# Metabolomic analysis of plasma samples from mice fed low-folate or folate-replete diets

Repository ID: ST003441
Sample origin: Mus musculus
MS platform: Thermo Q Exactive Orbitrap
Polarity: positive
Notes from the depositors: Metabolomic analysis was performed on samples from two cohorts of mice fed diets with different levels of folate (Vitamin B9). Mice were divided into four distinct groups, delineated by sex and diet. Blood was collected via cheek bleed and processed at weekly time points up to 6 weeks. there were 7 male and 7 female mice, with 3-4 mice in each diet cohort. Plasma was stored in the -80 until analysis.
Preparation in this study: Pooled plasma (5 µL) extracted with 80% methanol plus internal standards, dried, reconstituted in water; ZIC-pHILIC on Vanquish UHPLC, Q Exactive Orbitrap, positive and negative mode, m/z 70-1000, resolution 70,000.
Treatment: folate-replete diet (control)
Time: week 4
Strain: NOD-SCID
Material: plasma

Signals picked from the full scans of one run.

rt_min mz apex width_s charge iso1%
11.65 370.073 1.7e6 11 1 11
11.71 276.155 5.8e6 11 1 12
12.22 189.160 1.9e6 17 1 11
12.49 215.016 4.6e6 8 1 6
12.55 191.139 9.3e6 14 1 8
12.57 133.097 1.1e7 18 1 5
12.57 116.071 8.5e6 16 1 6
12.57 115.087 2.2e6 16 - -
12.69 189.135 1.4e6 18 - -
12.77 137.071 1.7e6 20 - -
12.91 161.128 5.6e6 17 1 8
12.91 130.086 1.3e6 20 - -
13.03 234.077 2.4e6 47 - -
13.49 191.077 1.3e6 34 1 7
13.51 169.095 2.5e6 24 - -
13.53 147.113 4.9e7 21 1 0
13.53 130.086 3.8e7 21 1 7
13.53 148.116 3.1e6 21 - -
13.55 84.081 3.9e6 19 1 5
13.55 129.102 1.5e6 22 1 7
13.61 155.127 2.7e6 22 - -
13.63 137.103 2.1e6 22 - -
14.10 197.101 1.7e6 19 1 9
14.10 158.092 1.4e6 21 1 7
14.12 175.119 9.1e7 21 1 7
14.12 176.116 1.3e6 21 - -
14.14 185.127 1.4e7 19 - -
14.14 130.097 1.1e6 19 - -
16.29 214.091 1.6e6 136 - -
16.54 171.113 1.2e6 190 - -
17.04 213.098 2.6e6 145 - -
17.27 128.953 1.9e6 47 - -
17.29 212.095 3.6e7 145 - -
17.41 250.051 1.8e6 105 1 8
17.45 128.953 2.4e6 10 - -
17.65 234.077 6.4e6 137 1 8
17.69 144.982 2.1e6 311 - -
17.81 212.033 2.6e6 29 - -
17.85 464.882 3.5e6 17 - -
17.85 128.947 1.3e6 7 - -
17.87 658.773 5.7e6 15 1 10
17.87 358.892 4.6e6 16 - -
17.87 654.828 3.2e6 16 1 9
17.87 541.819 1.7e6 15 - -
17.87 276.914 1.6e6 17 - -
17.87 526.883 1.2e6 15 - -
17.87 928.757 1.1e6 15 - -
17.87 634.819 1.1e6 13 - -
17.87 550.838 1.1e6 16 - -
17.88 128.953 4.2e8 21 1 1
17.88 234.918 1.0e8 18 1 2
17.88 274.910 1.0e8 18 - -
17.88 340.881 5.1e7 17 1 4
17.88 380.874 3.3e7 16 1 4
17.88 168.946 3.2e7 20 1 1
17.88 446.846 2.3e7 16 1 6
17.88 486.838 1.4e7 16 1 6
17.88 552.810 1.2e7 15 1 7
17.88 424.864 1.0e7 16 1 5
17.88 314.902 7.1e6 16 1 3
17.88 592.802 5.6e6 15 1 7
17.88 296.918 5.0e6 18 - -
17.88 592.828 4.7e6 16 1 7
17.88 157.083 3.5e6 21 1 9
17.88 636.792 3.4e6 15 1 10
17.88 676.809 3.2e6 15 1 9
17.88 420.866 2.9e6 16 - -
17.88 764.736 2.4e6 15 1 11
17.88 698.791 2.3e6 15 1 13
17.88 698.764 2.1e6 14 - -
17.88 548.865 2.1e6 15 1 12
17.88 720.773 2.1e6 14 1 11
17.88 782.773 1.9e6 13 - -
17.88 435.855 1.7e6 15 - -
17.88 398.884 1.6e6 17 - -
17.88 466.841 1.6e6 13 - -
17.88 822.792 1.5e6 15 1 16
17.88 519.839 1.5e6 10 - -
17.88 760.791 1.4e6 13 - -
17.88 413.860 1.3e6 14 - -
17.88 466.856 1.3e6 13 - -
17.88 605.792 1.3e6 15 - -
17.88 393.863 1.2e6 14 - -
17.88 707.810 1.1e6 13 - -
17.88 561.828 1.1e6 14 - -
17.90 318.900 1.0e7 18 - -
17.90 402.882 9.6e6 16 1 5
17.90 508.846 5.5e6 16 1 8
17.90 252.928 4.9e6 18 - -
17.90 486.864 4.5e6 16 1 8
17.90 570.846 4.0e6 15 - -
17.90 614.809 3.4e6 16 1 8
17.90 632.846 2.1e6 16 1 10
17.90 716.828 1.7e6 15 - -
17.90 499.828 1.6e6 14 - -
17.90 906.774 1.6e6 15 - -
17.90 665.819 1.2e6 14 - -
17.92 208.938 7.2e6 18 - -
17.92 530.829 4.7e6 15 1 5
17.92 128.949 2.7e6 9 - -
17.92 354.895 2.6e6 16 - -
17.92 738.810 1.9e6 15 1 12
17.92 212.936 1.5e6 18 - -
17.92 742.756 1.2e6 14 - -
17.92 581.837 1.1e6 15 - -
17.94 128.949 3.0e6 20 - -
17.94 128.957 2.7e6 21 - -
17.94 275.913 2.4e6 18 - -
17.94 380.899 1.6e6 17 - -
17.94 804.757 1.3e6 14 - -
17.94 612.837 1.1e6 15 - -
17.94 625.786 1.1e6 15 - -
17.94 844.773 1.1e6 14 - -
17.96 128.914 1.7e6 15 - -
17.96 128.960 1.2e6 21 - -
18.00 213.146 2.3e6 21 1 12
18.00 166.975 1.1e6 30 - -
18.06 128.993 1.2e6 12 - -
18.19 258.936 1.2e6 14 - -
18.25 112.980 1.6e6 13 - -
18.25 250.891 1.3e6 12 - -
18.25 290.884 1.1e6 16 - -
18.31 144.927 1.1e7 17 1 1
18.37 78.956 1.3e6 18 - -
18.39 160.901 1.0e7 16 1 1
18.43 243.981 1.5e6 22 1 5
18.45 176.875 6.1e6 14 1 1
18.45 94.930 2.9e6 16 - -
18.51 250.051 9.9e6 55 1 7
18.90 149.023 1.2e6 109 - -
18.96 128.953 2.8e6 18 - -
19.16 128.953 2.6e6 5 - -
19.28 128.953 2.4e6 47 - -
19.67 118.086 1.1e6 117 - -
19.69 212.095 4.6e7 86 1 7
19.89 171.113 1.4e6 113 - -
